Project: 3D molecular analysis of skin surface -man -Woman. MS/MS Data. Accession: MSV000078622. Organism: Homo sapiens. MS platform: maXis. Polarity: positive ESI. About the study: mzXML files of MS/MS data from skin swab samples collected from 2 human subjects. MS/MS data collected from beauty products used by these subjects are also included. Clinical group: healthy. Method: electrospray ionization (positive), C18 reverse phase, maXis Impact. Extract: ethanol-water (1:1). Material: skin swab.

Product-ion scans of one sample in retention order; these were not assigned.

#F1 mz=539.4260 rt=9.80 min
- 537.364 (int. 100)
- 539.431 (int. 75)
- 537.877 (int. 43)
- 268.964 (int. 19)
- 188.981 (int. 16)
- 536.445 (int. 15)
- 135.010 (int. 14)
- 320.864 (int. 14)
- 200.957 (int. 13)
- 326.198 (int. 13)
- 265.970 (int. 12)
- 537.026 (int. 11)
- 469.323 (int. 11)
- 536.615 (int. 11)
- 449.069 (int. 11)
- 535.523 (int. 11)
- 158.968 (int. 10)
- 537.252 (int. 10)
- 537.695 (int. 10)
- 336.926 (int. 10)
- 270.308 (int. 9)
- 226.955 (int. 9)
- 491.138 (int. 9)
- 270.976 (int. 8)
- 524.681 (int. 7)
- 236.067 (int. 7)
- 537.469 (int. 7)
- 534.589 (int. 6)
- 474.372 (int. 5)

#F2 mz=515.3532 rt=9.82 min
- 515.354 (int. 100)
- 174.129 (int. 11)
- 472.397 (int. 11)
- 264.931 (int. 10)
- 381.285 (int. 10)
- 478.324 (int. 9)
- 193.148 (int. 9)
- 513.376 (int. 9)
- 446.869 (int. 8)
- 142.939 (int. 8)
- 243.941 (int. 8)
- 431.913 (int. 7)
- 378.898 (int. 7)
- 244.915 (int. 6)
- 512.294 (int. 6)
- 227.233 (int. 5)
- 511.853 (int. 5)

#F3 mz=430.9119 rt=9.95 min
- 226.950 (int. 100)
- 158.963 (int. 17)
- 362.923 (int. 14)
- 373.317 (int. 10)
- 311.295 (int. 8)
- 227.957 (int. 8)
- 429.344 (int. 8)
- 111.983 (int. 7)
- 228.962 (int. 7)
- 354.842 (int. 7)
- 159.965 (int. 7)
- 226.996 (int. 7)
- 390.189 (int. 7)
- 411.385 (int. 6)
- 178.989 (int. 6)
- 365.135 (int. 6)
- 392.268 (int. 6)
- 263.081 (int. 6)
- 292.952 (int. 5)
- 363.928 (int. 5)

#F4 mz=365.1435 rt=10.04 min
- 76.055 (int. 100)
- 226.956 (int. 68)
- 235.910 (int. 63)
- 311.795 (int. 54)
- 325.763 (int. 46)
- 320.881 (int. 41)
- 185.871 (int. 40)
- 324.231 (int. 38)
- 90.977 (int. 30)

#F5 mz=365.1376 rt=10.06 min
- 365.134 (int. 100)
- 359.115 (int. 53)
- 205.018 (int. 41)
- 282.915 (int. 37)
- 158.965 (int. 36)
- 304.232 (int. 36)
- 243.090 (int. 30)
- 273.803 (int. 29)
- 153.049 (int. 5)
- 228.014 (int. 5)

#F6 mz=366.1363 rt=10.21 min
- 305.866 (int. 100)
- 332.272 (int. 95)
- 183.836 (int. 92)
- 366.135 (int. 85)
- 320.878 (int. 80)
- 163.151 (int. 76)
- 121.095 (int. 71)
- 252.173 (int. 71)
- 207.255 (int. 69)
- 253.093 (int. 63)
- 313.896 (int. 63)
- 220.938 (int. 58)
- 234.933 (int. 56)
- 307.124 (int. 54)
- 347.863 (int. 54)
- 214.918 (int. 51)
- 318.892 (int. 46)
- 186.162 (int. 37)
- 361.824 (int. 34)
- 244.215 (int. 32)
